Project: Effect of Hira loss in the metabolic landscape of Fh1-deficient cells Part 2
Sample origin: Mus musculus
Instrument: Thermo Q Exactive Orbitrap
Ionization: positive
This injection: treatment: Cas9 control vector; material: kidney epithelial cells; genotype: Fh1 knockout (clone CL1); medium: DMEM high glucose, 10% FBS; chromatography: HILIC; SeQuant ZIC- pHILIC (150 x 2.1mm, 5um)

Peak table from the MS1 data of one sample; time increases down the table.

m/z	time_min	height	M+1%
473.138	11.44	2.3e5	-
219.097	11.44	2.3e5	-
804.920	11.44	2.3e5	-
707.219	11.44	2.2e5	-
650.206	11.44	2.2e5	-
326.116	11.44	2.1e5	-
248.031	11.44	1.6e5	-
417.142	11.47	5.1e5	-
95.060	11.47	2.4e5	-
129.139	11.47	1.9e5	-
207.059	11.47	1.8e5	-
193.134	11.47	1.3e5	-
771.003	11.49	4.2e5	-
184.139	11.49	2.5e5	-
249.108	11.49	2.2e5	-
222.029	11.49	2.1e5	-
129.066	11.49	1.5e5	-
431.197	11.49	1.5e5	-
108.081	11.49	1.4e5	-
384.115	11.51	1.1e6	24
582.210	11.51	1.1e6	25
767.182	11.51	6.5e5	-
576.193	11.51	4.0e5	-
195.088	11.51	3.9e5	-
246.079	11.51	2.9e5	-
123.040	11.51	2.4e5	-
514.142	11.51	2.0e5	-
235.154	11.51	1.8e5	-
203.223	11.51	1.6e5	-
163.054	11.51	1.3e5	-
610.232	11.53	1.1e6	24
767.565	11.53	4.3e5	-
166.086	11.53	1.7e5	-
365.207	11.53	1.7e5	-
305.159	11.53	1.3e5	-
146.027	11.55	6.0e5	-
298.096	11.55	5.5e5	-
531.136	11.55	2.6e5	-
196.080	11.55	2.5e5	-
99.055	11.55	1.6e5	-
352.055	11.55	1.5e5	-
228.037	11.55	1.4e5	-
342.202	11.55	1.3e5	-
224.128	11.55	1.2e5	-
122.096	11.55	1.1e5	-
423.183	11.57	8.1e5	19
767.491	11.57	2.8e5	-
150.112	11.57	1.3e5	-
271.103	11.59	3.5e5	-
184.105	11.59	1.9e5	-
351.041	11.59	1.8e5	-
212.123	11.59	1.5e5	-
82.053	11.59	1.5e5	-
233.059	11.59	1.5e5	-
112.050	11.59	1.3e5	-
172.097	11.59	1.3e5	-
348.070	11.61	1.2e6	12
205.082	11.61	8.0e5	-
378.069	11.61	4.3e5	-
282.118	11.61	3.3e5	-
354.123	11.61	3.1e5	-
212.126	11.61	2.4e5	-
100.112	11.61	1.9e5	-
402.143	11.61	1.8e5	-
246.108	11.61	1.6e5	-
84.044	11.61	1.2e5	-
315.158	11.63	1.2e6	-
355.011	11.63	6.3e5	-
559.158	11.63	5.6e5	19
383.217	11.63	3.0e5	-
195.003	11.63	2.8e5	-
359.007	11.63	2.2e5	-
401.195	11.63	2.0e5	-
790.956	11.63	1.6e5	-
302.063	11.63	1.6e5	-
406.090	11.63	1.4e5	-
357.008	11.65	2.9e5	-
315.080	11.65	2.1e5	-
414.163	11.65	2.0e5	-
442.185	11.67	8.6e5	24
767.336	11.67	4.8e5	-
790.572	11.67	1.6e5	-
254.994	11.67	1.2e5	-
157.170	11.70	4.4e5	-
161.128	11.70	4.3e5	-
346.047	11.70	1.1e5	-
90.091	11.72	4.4e5	-
541.161	11.72	2.8e5	-
129.139	11.72	2.3e5	-
112.087	11.72	2.0e5	-
101.071	11.72	1.8e5	-
405.199	11.72	1.2e5	-
250.051	11.74	7.5e5	-
831.446	11.74	5.1e5	-
456.185	11.74	4.8e5	-
275.171	11.74	4.6e5	-
445.165	11.74	4.5e5	-
250.093	11.74	4.5e5	-
216.066	11.74	2.6e5	-
746.215	11.74	2.6e5	-
813.964	11.74	2.6e5	-
193.095	11.74	2.5e5	-
303.177	11.74	2.2e5	-
160.097	11.74	2.1e5	-
425.214	11.74	2.0e5	-
689.203	11.74	1.9e5	-
111.066	11.74	1.7e5	-
253.179	11.74	1.6e5	-
369.152	11.74	1.5e5	-
561.196	11.74	1.1e5	-
87.044	11.74	1.1e5	-
110.071	11.76	4.4e5	-
244.079	11.76	4.1e5	-
325.043	11.76	3.2e5	-
261.121	11.76	3.0e5	-
560.079	11.76	2.9e5	-
275.104	11.76	2.3e5	-
232.093	11.76	2.2e5	-
208.162	11.76	1.8e5	-
201.111	11.76	1.4e5	-
203.053	11.78	1.1e6	-
120.066	11.78	6.8e5	-
830.779	11.78	5.8e5	-
260.053	11.78	4.1e5	-
184.060	11.78	4.1e5	-
184.045	11.78	3.4e5	-
228.098	11.78	3.3e5	-
479.130	11.78	2.8e5	-
212.078	11.78	2.5e5	-
311.090	11.78	2.5e5	-
766.949	11.78	2.4e5	-
289.162	11.78	2.3e5	-
191.066	11.78	1.6e5	-
98.984	11.80	1.0e6	-
184.082	11.80	1.0e6	-
212.087	11.80	8.0e5	-
251.069	11.80	6.2e5	-
86.060	11.80	5.3e5	-
270.148	11.80	4.9e5	-
507.152	11.80	3.5e5	-
308.072	11.80	3.1e5	-
212.127	11.80	3.1e5	-
308.109	11.80	2.9e5	-
308.076	11.80	2.9e5	-
746.137	11.80	2.8e5	132
830.693	11.80	2.7e5	-
814.332	11.80	2.6e5	-
306.075	11.80	2.2e5	-
233.059	11.80	1.8e5	-
212.011	11.80	1.8e5	-
895.461	11.80	1.7e5	-
89.071	11.80	1.5e5	-
321.066	11.80	1.4e5	-
84.044	11.80	1.2e5	-
176.092	11.80	1.1e5	-
349.117	11.82	8.5e5	-
212.106	11.82	7.1e5	-
315.059	11.82	3.5e5	-
404.236	11.82	2.7e5	-
212.178	11.82	2.1e5	-
308.107	11.82	1.9e5	-
212.009	11.82	1.9e5	-
263.054	11.82	1.4e5	-
103.131	11.82	1.4e5	-
770.850	11.82	1.3e5	-
109.076	11.82	1.3e5	-
302.063	11.82	1.1e5	-
293.098	11.84	7.0e5	-
187.071	11.84	4.2e5	-
184.143	11.84	2.3e5	-
791.155	11.84	2.2e5	-
839.681	11.84	1.1e5	-
212.104	11.86	4.6e5	-
814.057	11.86	4.3e5	-
235.092	11.86	3.6e5	-
212.109	11.86	2.8e5	-
767.566	11.86	2.7e5	-
746.300	11.86	2.1e5	-
394.189	11.86	1.3e5	-
122.096	11.86	1.1e5	-
423.130	11.88	1.0e6	12
422.036	11.88	6.6e5	-
213.094	11.88	5.3e5	-
819.122	11.88	4.9e5	-
168.065	11.88	3.8e5	-
395.109	11.88	2.3e5	-
519.127	11.88	1.9e5	-
350.121	11.88	1.4e5	-
423.078	11.88	1.4e5	-
216.014	11.88	1.4e5	-
126.055	11.88	1.3e5	-
144.065	11.91	5.2e5	-
405.009	11.91	4.9e5	-
415.174	11.91	4.1e5	-
746.384	11.91	3.9e5	-
767.412	11.91	3.3e5	-
347.170	11.91	2.8e5	-
158.154	11.91	2.1e5	-
771.004	11.91	1.7e5	-
234.025	11.91	1.7e5	-
187.080	11.91	1.5e5	-
163.053	11.91	1.3e5	-
895.761	11.91	1.2e5	-
630.070	11.93	1.1e6	18
400.244	11.93	4.7e5	28
841.104	11.93	1.3e5	-
688.894	11.95	3.5e5	-
332.185	11.95	1.7e5	-
564.358	11.95	1.5e5	-
237.169	11.95	1.3e5	-
130.159	11.95	1.2e5	-
324.059	11.97	6.9e5	-
215.094	11.97	4.2e5	-
689.124	11.97	2.3e5	-
652.052	11.97	2.1e5	-
112.051	11.97	2.0e5	-
813.872	11.97	1.7e5	-
615.154	11.99	9.4e5	26
814.147	11.99	3.8e5	-
104.094	11.99	3.0e5	-
212.060	11.99	2.7e5	-
292.103	11.99	1.5e5	-
254.994	11.99	1.2e5	-
262.103	12.01	6.8e5	19
814.419	12.01	2.9e5	-
212.065	12.01	2.3e5	-
274.092	12.01	2.0e5	-
790.647	12.01	2.0e5	-
637.135	12.01	1.5e5	-
105.113	12.01	1.5e5	-
139.018	12.01	1.4e5	-
82.053	12.01	1.2e5	-
839.369	12.01	1.1e5	-
108.081	12.01	1.1e5	-
104.077	12.03	2.5e5	-
342.202	12.03	2.1e5	-
832.448	12.03	1.9e5	-
204.134	12.03	1.8e5	-
104.099	12.03	1.7e5	-
506.295	12.03	1.3e5	-
424.186	12.03	1.2e5	-
232.140	12.05	1.1e6	9
104.110	12.05	8.2e5	-
330.073	12.05	7.5e5	-
146.165	12.05	3.8e5	-
224.186	12.05	3.1e5	-
352.054	12.05	1.3e5	-
171.076	12.07	3.1e5	-
157.097	12.07	2.3e5	-
265.111	12.07	2.2e5	-
137.046	12.07	1.9e5	-
164.067	12.07	1.9e5	-
125.107	12.07	1.3e5	-
639.124	12.09	7.1e5	-
450.018	12.09	5.9e5	-
831.614	12.09	2.4e5	-
357.055	12.11	4.5e5	-
349.054	12.11	4.3e5	-
131.118	12.11	4.1e5	-
814.237	12.11	3.7e5	-
142.026	12.11	2.8e5	-
689.049	12.11	2.5e5	-
293.098	12.11	2.0e5	-
253.008	12.11	1.4e5	-
97.040	12.11	1.4e5	-
116.107	12.11	1.3e5	-
73.065	12.11	1.2e5	-
104.103	12.13	9.3e5	-
138.055	12.13	7.2e5	-
104.136	12.13	3.1e5	-
104.119	12.13	2.8e5	-
168.065	12.13	1.9e5	-
233.042	12.13	1.8e5	-
126.055	12.13	1.4e5	-
231.026	12.13	1.4e5	-
710.078	12.13	1.3e5	-
814.510	12.13	1.2e5	-
144.982	12.16	1.1e6	-
268.103	12.16	1.9e5	-
357.934	12.16	1.8e5	-
209.059	12.16	1.6e5	-
336.894	12.18	8.5e5	-
146.980	12.18	5.0e5	-
273.119	12.18	3.7e5	-
507.918	12.18	1.5e5	-
400.900	12.18	1.4e5	-
196.961	12.20	4.8e5	-
895.460	12.20	1.2e5	-
433.887	12.22	7.4e5	-
221.077	12.22	2.8e5	-
311.964	12.22	1.7e5	-
549.622	12.22	1.5e5	-
294.938	12.22	1.5e5	-
703.871	12.22	1.2e5	-
605.895	12.22	1.2e5	-
116.011	12.24	2.3e5	-
392.914	12.24	2.0e5	-
409.941	12.24	1.5e5	-
248.087	12.26	4.0e5	-
573.820	12.26	1.1e5	-
223.075	12.28	8.7e5	-
353.920	12.28	1.9e5	-
338.076	12.30	7.1e5	-
324.059	12.30	2.5e5	-
895.557	12.30	1.2e5	-
549.399	12.32	2.5e5	-
549.510	12.32	1.7e5	-
823.260	12.32	1.1e5	-
145.049	12.39	1.7e5	-
549.733	12.39	1.6e5	-
830.695	12.39	1.3e5	-
278.063	12.39	1.2e5	-
848.434	12.39	1.1e5	-
205.082	12.41	1.1e6	-
438.842	12.41	1.0e6	-
617.697	12.41	9.5e5	-
618.449	12.41	8.3e5	-
618.574	12.41	3.9e5	-
823.928	12.41	2.8e5	-
276.155	12.41	2.0e5	-
824.095	12.41	1.8e5	-
767.411	12.41	1.6e5	-
139.098	12.41	1.2e5	-
720.364	12.41	1.1e5	-
283.019	12.43	6.5e5	-
122.071	12.43	4.3e5	-
414.884	12.43	4.1e5	-
720.079	12.43	2.2e5	-
260.053	12.43	1.5e5	-
630.195	12.43	1.1e5	-
109.028	12.45	4.1e5	-
263.052	12.45	2.4e5	-
144.048	12.45	2.3e5	-
705.795	12.47	6.5e5	-
430.861	12.47	1.9e5	-
460.824	12.49	2.7e5	-
767.028	12.49	2.0e5	-
358.876	12.49	1.7e5	-
258.662	12.51	4.3e5	34
260.197	12.51	4.2e5	-
218.943	12.51	1.2e5	-
436.866	12.51	1.1e5	-
142.948	12.54	4.0e5	-
240.925	12.54	1.9e5	-
330.073	12.56	3.3e5	-
549.288	12.58	1.2e5	-
243.026	12.60	7.9e5	-
261.037	12.60	5.6e5	-
171.005	12.60	4.2e5	-
213.048	12.60	2.0e5	-
134.045	12.60	1.9e5	-
192.987	12.60	1.6e5	-
313.029	12.60	1.4e5	-
173.056	12.60	1.1e5	-
823.260	12.62	1.7e5	-
706.655	12.64	5.3e5	-
767.336	12.64	3.1e5	-
273.037	12.66	4.4e5	-
746.302	12.66	1.3e5	-
554.077	12.66	1.2e5	-
212.076	12.66	1.1e5	-
823.595	12.68	4.7e5	-
831.363	12.68	3.5e5	-
823.761	12.68	3.0e5	-
720.222	12.68	2.0e5	-
767.104	12.68	2.0e5	-
706.941	12.68	1.5e5	-
433.071	12.68	1.4e5	-
719.935	12.68	1.4e5	-
639.124	12.68	1.1e5	-
313.111	12.70	1.1e6	11
245.124	12.70	4.4e5	-
228.098	12.70	1.9e5	-
290.098	12.70	1.3e5	-
212.133	12.70	1.1e5	-
243.109	12.72	6.9e5	-
581.252	12.72	5.9e5	20
665.039	12.72	4.0e5	-
484.276	12.72	3.8e5	-
519.179	12.72	3.2e5	-
619.947	12.72	1.6e5	-
620.197	12.72	1.5e5	-
603.234	12.72	1.4e5	-
720.077	12.72	1.4e5	-
706.511	12.75	9.4e5	-
857.184	12.75	9.3e5	33
567.062	12.75	4.6e5	-
292.127	12.75	3.9e5	-
502.218	12.75	3.5e5	-
823.428	12.75	2.5e5	-
618.699	12.75	2.1e5	-
411.088	12.75	1.7e5	-
158.081	12.75	1.7e5	-
790.805	12.75	1.3e5	-
183.102	12.75	1.2e5	-
112.087	12.75	1.2e5	-
279.064	12.75	1.1e5	-
76.076	12.75	1.1e5	-
706.797	12.77	3.5e5	-
879.166	12.77	2.2e5	-
